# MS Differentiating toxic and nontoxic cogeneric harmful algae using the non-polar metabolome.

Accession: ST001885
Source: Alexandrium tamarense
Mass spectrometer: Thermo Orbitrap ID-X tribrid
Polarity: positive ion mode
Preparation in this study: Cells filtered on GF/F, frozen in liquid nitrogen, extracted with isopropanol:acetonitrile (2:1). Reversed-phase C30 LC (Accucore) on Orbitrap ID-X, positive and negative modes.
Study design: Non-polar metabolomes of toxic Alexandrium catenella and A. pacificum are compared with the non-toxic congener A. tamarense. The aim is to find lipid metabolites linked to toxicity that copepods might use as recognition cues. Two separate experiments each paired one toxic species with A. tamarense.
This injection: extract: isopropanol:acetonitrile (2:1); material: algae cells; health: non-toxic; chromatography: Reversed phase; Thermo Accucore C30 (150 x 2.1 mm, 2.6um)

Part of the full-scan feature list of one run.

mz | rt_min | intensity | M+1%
596.343 | 1.76 | 1.3e6 | 33
472.363 | 1.76 | 7.6e5 | -
349.237 | 1.76 | 6.6e5 | -
444.332 | 1.76 | 6.1e5 | 30
151.097 | 1.76 | 5.5e5 | -
313.235 | 1.77 | 1.9e6 | 15
454.353 | 1.78 | 7.2e5 | -
378.358 | 1.78 | 5.9e5 | -
692.416 | 1.79 | 1.2e6 | 47
664.384 | 1.79 | 1.2e6 | 47
486.415 | 1.79 | 1.1e6 | 31
412.306 | 1.79 | 9.8e5 | 30
708.411 | 1.79 | 5.5e5 | 52
384.347 | 1.80 | 2.8e6 | 26
476.358 | 1.80 | 2.6e6 | 26
339.289 | 1.80 | 2.2e6 | 21
386.326 | 1.80 | 1.6e6 | 22
482.332 | 1.80 | 1.0e6 | 24
426.394 | 1.81 | 2.2e6 | 26
440.410 | 1.81 | 1.4e6 | 29
834.579 | 1.81 | 5.9e5 | 53
544.363 | 1.82 | 3.1e6 | 43
790.552 | 1.82 | 1.3e6 | 58
746.526 | 1.83 | 2.9e6 | 36
458.384 | 1.83 | 7.2e5 | 41
702.500 | 1.84 | 4.3e6 | 38
414.358 | 1.84 | 1.9e6 | 32
291.232 | 1.84 | 1.1e6 | 22
456.405 | 1.84 | 9.3e5 | 34
564.389 | 1.85 | 2.6e6 | 32
574.326 | 1.86 | 3.4e6 | 28
448.290 | 1.86 | 2.1e6 | 22
403.233 | 1.86 | 1.6e6 | 24
514.410 | 1.86 | 8.4e5 | 39
284.331 | 1.86 | 7.2e5 | -
331.227 | 1.86 | 6.6e5 | 29
754.543 | 1.86 | 6.2e5 | -
669.340 | 1.86 | 6.2e5 | -
731.467 | 1.87 | 3.2e6 | 34
351.253 | 1.87 | 2.2e6 | 18
373.235 | 1.87 | 1.7e6 | -
575.376 | 1.87 | 1.5e6 | 28
726.511 | 1.87 | 1.5e6 | 39
363.289 | 1.87 | 1.3e6 | 30
749.477 | 1.87 | 1.2e6 | 48
744.522 | 1.87 | 9.9e5 | -
528.426 | 1.87 | 9.1e5 | 38
395.277 | 1.87 | 8.9e5 | 23
391.282 | 1.87 | 7.6e5 | -
619.403 | 1.87 | 7.5e5 | -
854.583 | 1.87 | 7.2e5 | 50
355.284 | 1.87 | 6.9e5 | -
712.442 | 1.87 | 6.7e5 | -
772.553 | 1.87 | 6.3e5 | -
542.405 | 1.87 | 6.1e5 | -
505.350 | 1.87 | 5.9e5 | -
531.350 | 1.87 | 1.8e6 | 35
766.531 | 1.87 | 1.4e6 | 35
810.558 | 1.87 | 1.2e6 | 47
554.426 | 1.87 | 9.7e5 | -
486.379 | 1.87 | 8.9e5 | -
360.362 | 1.87 | 6.9e5 | -
368.280 | 1.87 | 5.9e5 | -
325.274 | 1.88 | 1.4e6 | 30
370.332 | 1.88 | 1.2e6 | 30
412.379 | 1.88 | 8.4e5 | 32
500.395 | 1.88 | 7.6e5 | -
219.174 | 1.88 | 7.4e5 | -
329.209 | 1.88 | 5.5e5 | -
352.285 | 1.89 | 2.7e6 | 23
512.356 | 1.89 | 2.2e6 | 25
722.505 | 1.89 | 1.9e6 | 33
275.201 | 1.89 | 1.5e6 | -
487.324 | 1.89 | 1.5e6 | 29
510.400 | 1.89 | 9.4e5 | -
568.457 | 1.89 | 5.6e5 | -
394.316 | 1.90 | 2.7e6 | 20
678.479 | 1.90 | 2.6e6 | 31
641.188 | 1.90 | 2.6e6 | 43
443.298 | 1.90 | 2.3e6 | 23
466.374 | 1.90 | 1.9e6 | 26
422.348 | 1.90 | 1.5e6 | 21
399.272 | 1.90 | 1.5e6 | 25
534.400 | 1.90 | 1.4e6 | 28
582.364 | 1.90 | 1.3e6 | 34
377.290 | 1.90 | 1.0e6 | -
227.201 | 1.90 | 8.9e5 | -
825.557 | 1.90 | 7.1e5 | -
381.300 | 1.90 | 6.2e5 | 22
540.426 | 1.90 | 5.5e5 | -
634.453 | 1.91 | 2.4e6 | 37
297.242 | 1.91 | 8.4e5 | -
279.232 | 1.91 | 7.3e5 | -
426.358 | 1.92 | 1.1e6 | 30
482.420 | 1.92 | 8.5e5 | 28
702.442 | 1.93 | 3.3e6 | 33
590.426 | 1.93 | 2.7e6 | 31
526.447 | 1.93 | 8.5e5 | -
607.183 | 1.94 | 2.7e6 | 41
546.400 | 1.94 | 2.4e6 | 30
